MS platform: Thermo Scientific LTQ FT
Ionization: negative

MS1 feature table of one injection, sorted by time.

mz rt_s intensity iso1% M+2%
415.198 1820 3.6e4 24 3
681.169 1820 7.5e3 - -
1180.543 1820 6.5e3 64 -
1150.534 1820 6.1e3 64 -
477.105 1822 3.6e4 22 -
651.069 1822 1.3e4 29 60
545.092 1822 1.3e4 - -
709.230 1822 7.4e3 - -
780.210 1822 6.3e3 58 -
567.075 1822 5.4e3 - -
417.177 1824 2.4e4 19 -
1220.538 1824 1.4e4 65 21
373.187 1824 1.2e4 - -
499.087 1824 1.0e4 - -
1083.324 1824 8.7e3 52 -
1106.544 1824 6.9e3 - -
485.165 1824 5.7e3 - -
350.161 1824 5.6e3 - -
1142.523 1824 5.5e3 50 -
595.169 1826 1.1e4 35 -
641.174 1826 9.2e3 29 -
447.094 1828 3.0e4 25 -
830.218 1828 1.6e4 43 -
493.100 1828 7.0e3 - -
1236.531 1828 5.9e3 55 -
745.822 1828 5.6e3 - -
581.153 1829 9.0e3 20 -
627.159 1829 5.7e3 - -
645.292 1829 5.4e3 - -
641.210 1829 5.2e3 - -
903.224 1831 2.2e4 44 -
557.193 1831 1.1e4 22 -
531.173 1831 5.9e3 - -
925.302 1831 5.6e3 - -
711.246 1833 3.0e4 32 -
611.164 1833 9.6e3 28 -
863.395 1833 5.6e3 - -
757.252 1835 2.7e4 35 -
433.115 1835 6.0e3 - -
374.201 1835 5.3e3 - -
641.120 1835 5.3e3 - -
1224.504 1837 4.9e3 - -
812.200 1838 1.3e4 61 -
645.070 1838 9.0e3 - -
737.325 1838 8.4e3 40 -
669.336 1838 7.4e3 44 -
264.968 1838 7.4e3 - -
902.234 1838 6.0e3 - -
571.145 1838 4.7e3 - -
683.059 1840 3.1e4 34 60
300.028 1840 2.9e4 - -
531.077 1840 2.5e4 27 -
927.187 1840 2.1e4 43 -
1084.513 1840 1.7e4 56 39
509.095 1840 1.3e4 - -
499.066 1840 8.5e3 - -
593.046 1840 8.4e3 - -
617.150 1840 7.0e3 - -
301.035 1840 6.2e3 - -
1138.574 1840 5.1e3 - -
1108.522 1840 4.8e3 58 -
1146.696 1842 2.6e4 - -
1268.510 1842 1.9e4 59 75
1048.537 1842 1.6e4 67 18
1147.319 1842 6.9e3 60 -
1230.520 1842 6.6e3 55 -
751.048 1842 5.9e3 - -
623.163 1842 5.8e3 - -
619.132 1844 1.6e4 - -
1092.527 1844 1.1e4 - -
579.137 1844 6.1e3 - -
718.318 1845 2.3e4 69 -
461.110 1845 1.1e4 22 25
1391.644 1845 1.1e4 62 24
1345.638 1847 1.4e4 80 -
1005.445 1847 9.0e3 53 -
1093.530 1849 5.3e3 - -
593.283 1851 2.2e4 31 -
699.274 1851 1.0e4 28 -
1171.343 1851 9.2e3 43 -
711.311 1851 5.2e3 40 -
917.241 1853 1.7e4 52 21
416.091 1853 9.2e3 - -
739.242 1855 2.7e4 37 -
843.224 1855 2.5e4 39 -
693.236 1855 2.3e4 34 -
1138.534 1855 2.1e4 60 15
1284.594 1855 1.8e4 52 27
394.108 1855 1.4e4 - -
725.197 1855 1.1e4 27 -
664.795 1855 7.7e3 47 -
288.947 1855 6.5e3 - -
218.962 1857 2.9e4 - -
1296.631 1857 1.2e4 67 32
1410.627 1857 5.6e3 71 -
583.109 1857 5.5e3 29 -
1124.516 1857 4.7e3 - -
659.397 1859 3.3e4 - -
509.298 1859 2.6e4 29 -
1147.699 1859 1.1e4 - -
160.957 1859 7.8e3 - -
566.135 1859 6.7e3 26 -
1128.466 1859 5.2e3 61 -
577.286 1859 5.1e3 - -
1145.693 1860 3.8e4 - -
1268.511 1860 2.5e4 65 84
1048.538 1860 1.5e4 52 18
516.124 1860 1.5e4 - -
1084.513 1860 1.3e4 66 41
1230.521 1860 7.5e3 66 -
1224.503 1860 6.8e3 72 -
781.830 1860 6.0e3 93 -
1130.465 1860 5.8e3 - -
1397.652 1860 5.5e3 73 -
1312.590 1862 3.2e4 68 -
1336.499 1862 5.2e3 45 -
507.282 1862 4.8e3 - -
679.783 1864 1.2e4 72 -
783.333 1864 5.1e3 - -
767.171 1866 1.3e4 34 -
757.252 1866 6.9e3 37 -
617.260 1866 5.9e3 - -
1207.490 1866 5.3e3 - -
662.169 1868 2.4e4 69 -
1152.551 1868 1.6e4 52 22
651.325 1868 1.3e4 31 -
671.352 1868 8.2e3 - -
1078.550 1870 2.0e4 57 19
855.336 1870 1.2e4 58 -
687.120 1870 5.6e3 - -
595.170 1872 2.8e4 30 -
348.103 1872 2.7e4 21 -
897.272 1872 1.7e4 43 -
641.121 1872 8.9e3 - -
679.799 1872 5.9e3 - -
207.060 1872 5.7e3 - -
683.222 1872 5.4e3 - -
459.131 1872 5.3e3 - -
797.183 1872 5.2e3 32 -
839.340 1874 3.6e4 44 -
567.173 1874 3.0e4 26 -
519.116 1874 7.5e3 - -
641.176 1874 6.9e3 - -
500.126 1874 6.7e3 - -
571.209 1874 6.4e3 - -
737.327 1874 5.8e3 - -
503.121 1874 5.5e3 - -
723.247 1876 9.8e3 - -
1076.499 1876 5.0e3 - -
1178.530 1877 1.9e4 62 -
1284.509 1877 8.3e3 - -
1170.560 1879 2.8e4 60 -
415.198 1879 1.0e4 - -
795.298 1879 9.7e3 - -
705.168 1879 8.2e3 - -
697.117 1881 1.8e4 - -
1000.220 1882 4.2e4 105 -
593.192 1882 4.1e4 - -
769.117 1882 3.7e4 - -
817.119 1882 3.5e4 - -
435.131 1882 1.3e4 - -
651.111 1882 1.2e4 - -
593.312 1882 9.0e3 - -
908.222 1884 4.0e4 83 -
1223.292 1884 3.3e4 89 66
932.211 1884 3.2e4 73 -
656.149 1884 3.2e4 - -
655.075 1884 2.5e4 28 -
627.147 1884 2.4e4 60 -
703.078 1884 2.2e4 - -
593.209 1884 1.8e4 - -
739.083 1884 1.6e4 - -
702.085 1884 1.4e4 - -
593.251 1884 1.1e4 - -
593.069 1884 1.1e4 - -
593.226 1884 1.1e4 - -
593.052 1884 9.7e3 - -
1221.311 1886 4.0e4 112 -
599.095 1886 3.7e4 - -
1297.300 1886 2.5e4 110 -
1191.326 1886 2.1e4 - -
599.052 1887 3.1e4 - -
1205.803 1887 2.8e4 76 -
1027.278 1887 2.5e4 - -
593.094 1887 2.4e4 40 -
593.217 1887 1.6e4 - -
691.052 1887 1.6e4 - -
1012.213 1887 1.6e4 - -
593.234 1887 1.4e4 - -
593.077 1887 1.3e4 52 -
593.027 1887 1.1e4 - -
593.010 1887 7.6e3 - -
881.112 1889 2.5e4 - -
1002.221 1889 2.3e4 - -
818.121 1889 1.9e4 - -
769.069 1889 1.2e4 - -
697.164 1889 1.1e4 - -
775.135 1891 3.0e4 - -
684.189 1891 2.0e4 - -
663.146 1891 1.8e4 - -
837.105 1891 1.7e4 - -
835.106 1891 1.3e4 - -
433.115 1892 2.3e4 - -
729.128 1892 1.5e4 - -
691.118 1892 1.5e4 - -
952.256 1892 1.3e4 - -
592.168 1896 1.3e4 - -
917.240 1896 1.2e4 27 -
752.830 1896 9.0e3 - -
509.298 1896 7.1e3 - -
779.234 1896 7.1e3 - -
1111.522 1896 5.3e3 - -
1150.535 1901 2.8e4 55 52
819.202 1901 8.3e3 - -
1354.600 1901 6.2e3 - -
921.271 1903 1.2e4 48 21
713.327 1903 6.8e3 - -
417.177 1904 2.2e4 16 -
507.282 1904 9.0e3 29 -
892.257 1904 6.2e3 - -
266.965 1904 5.2e3 - -
876.854 1904 4.7e3 - -
429.131 1906 2.9e4 18 -
549.199 1906 1.7e4 36 -
680.788 1906 5.7e3 - -
283.062 1908 1.7e4 19 -
394.109 1908 1.3e4 - -
662.168 1908 1.2e4 86 -
659.141 1908 6.2e3 - -
680.302 1908 5.9e3 - -
551.097 1908 5.7e3 - -
645.292 1908 4.9e3 - -
651.325 1909 3.4e4 34 -
583.109 1909 2.5e4 31 7
691.151 1909 2.3e4 30 -
449.110 1909 1.9e4 20 -
1314.604 1909 1.6e4 61 -
353.088 1909 1.2e4 - -
864.233 1909 1.1e4 42 -
735.091 1909 1.1e4 44 60
843.135 1909 9.0e3 47 72
911.287 1909 8.6e3 - -
373.187 1909 6.4e3 - -
713.196 1909 5.0e3 - -
537.103 1911 2.1e4 31 -
1192.506 1911 8.1e3 69 -
797.316 1911 6.1e3 - -
837.323 1911 4.7e3 - -
645.079 1911 4.7e3 - -
415.115 1912 1.1e4 25 -
404.082 1912 7.9e3 - -
1118.507 1912 4.9e3 - -
811.233 1914 1.2e4 44 -
589.162 1914 7.4e3 - -
483.186 1914 7.0e3 - -
611.163 1916 4.3e4 28 9
679.151 1916 1.3e4 27 -
705.167 1917 3.8e4 34 -
726.290 1919 1.3e4 67 -
525.103 1919 1.0e4 26 -
679.800 1919 9.9e3 31 -
639.195 1919 4.8e3 - -
459.131 1921 3.2e4 25 -
741.261 1921 1.6e4 31 -
876.333 1921 1.3e4 - -
897.271 1921 1.2e4 40 -
571.108 1921 1.1e4 20 -
907.291 1921 1.0e4 45 -
723.091 1921 9.6e3 33 51
919.255 1921 6.0e3 - -
621.278 1922 2.0e4 30 -
1298.610 1922 1.2e4 62 30
549.126 1922 1.1e4 38 -
901.268 1922 9.1e3 - -
631.284 1922 6.0e3 - -
855.261 1924 8.0e3 50 -
1270.576 1926 1.4e4 57 22
416.091 1926 8.9e3 - -
1081.513 1926 4.8e3 - -
218.962 1927 2.9e4 - -
832.331 1927 7.2e3 96 -
775.335 1927 6.9e3 - -
798.338 1929 3.9e4 82 -
949.469 1929 2.0e4 45 20
944.281 1929 1.4e4 50 -
777.151 1929 9.3e3 - -
752.332 1929 7.3e3 85 -
771.134 1929 5.8e3 - -
685.202 1929 5.6e3 - -
883.129 1929 5.6e3 - -
725.126 1929 5.4e3 - -
663.157 1931 3.2e4 29 -
1259.600 1931 3.2e4 66 27
652.297 1931 2.4e4 56 -
271.062 1931 1.9e4 15 -
1328.629 1931 1.7e4 59 30
662.779 1931 9.8e3 - -
617.078 1931 6.7e3 - -
677.093 1931 5.4e3 - -
815.140 1932 4.4e4 36 64
549.090 1932 4.1e4 22 -
631.146 1932 2.7e4 36 30
1213.593 1932 2.5e4 69 24
1326.569 1932 1.1e4 91 -
1162.534 1932 1.0e4 77 -
675.095 1932 7.5e3 - -
686.809 1932 6.5e3 96 -
713.196 1934 4.0e4 33 -
969.233 1934 2.9e4 49 14
983.229 1934 2.2e4 43 36
1167.223 1934 2.0e4 47 80
505.100 1934 1.4e4 28 -
727.175 1934 1.3e4 29 -
947.753 1934 9.0e3 - -
799.846 1934 7.5e3 60 -
160.957 1934 7.2e3 - -
993.257 1934 6.6e3 - -
1048.540 1934 5.8e3 60 -
1084.517 1934 5.6e3 - -
677.144 1934 5.5e3 - -
503.178 1936 4.4e4 23 -
1296.597 1936 5.4e3 - -
953.299 1936 5.0e3 - -
663.266 1936 4.9e3 - -
735.178 1936 4.8e3 - -
979.240 1936 4.8e3 - -
1145.693 1937 3.2e4 - -
1045.439 1937 8.4e3 48 -
264.968 1937 6.5e3 - -
581.284 1937 6.5e3 - -
691.264 1937 6.2e3 55 -
593.284 1937 6.0e3 - -
571.166 1937 5.8e3 - -
1147.699 1939 8.7e3 34 -
845.219 1941 1.0e4 47 -
477.105 1941 7.4e3 - -
431.099 1941 6.5e3 - -
207.060 1941 6.1e3 - -
855.260 1943 4.4e4 43 13
901.267 1943 4.3e4 42 11
887.229 1943 1.2e4 34 -
536.114 1943 9.9e3 - -
433.079 1943 7.6e3 - -
348.103 1945 2.8e4 16 -
651.325 1945 8.0e3 - -
218.962 1946 2.8e4 - -
1001.262 1946 2.8e4 49 18
500.126 1946 1.7e4 - -
286.950 1946 1.0e4 - -
288.947 1946 7.0e3 - -
761.269 1946 4.7e3 - -
548.090 1948 2.2e4 - -
1146.696 1948 2.1e4 - -
773.196 1948 1.6e4 40 16
677.230 1948 1.5e4 38 -
709.275 1948 1.5e4 31 -
698.247 1948 7.5e3 42 -
657.247 1948 6.5e3 - -
437.107 1948 5.1e3 - -
396.107 1948 4.8e3 - -
310.109 1950 3.7e4 22 -
703.253 1950 1.8e4 50 -
442.113 1950 1.6e4 24 -
550.087 1950 1.2e4 34 -
369.120 1950 1.0e4 15 -
589.089 1950 4.7e3 - -
1138.534 1952 8.6e3 43 -
479.251 1952 6.8e3 - -
681.170 1954 3.4e4 30 -
1156.501 1954 3.0e4 55 48
905.241 1954 2.7e4 47 13
1121.025 1954 1.7e4 35 -
637.179 1954 1.1e4 30 -
798.338 1954 8.2e3 79 -
1210.559 1954 5.9e3 51 -
834.266 1954 5.0e3 - -
1340.497 1955 2.0e4 71 87
939.282 1955 1.1e4 49 -
947.453 1955 1.1e4 36 -
1202.451 1955 7.5e3 54 -
741.257 1955 5.8e3 - -
1200.451 1955 4.9e3 - -
220.959 1957 2.2e4 - -
662.169 1957 8.6e3 58 -
685.237 1957 7.0e3 - -
1356.613 1959 8.0e3 - -
460.213 1959 7.0e3 - -
695.252 1959 5.4e3 - -
590.757 1960 1.1e4 - -
747.089 1960 7.5e3 - -
854.248 1960 6.8e3 - -
967.304 1960 5.1e3 - -
635.095 1960 4.8e3 - -
573.124 1962 3.2e4 26 -
1074.517 1962 1.9e4 58 -
1164.511 1962 1.1e4 73 -
725.107 1962 9.5e3 45 79
749.086 1962 5.3e3 - -
527.118 1963 1.9e4 24 -
641.111 1963 5.5e3 - -
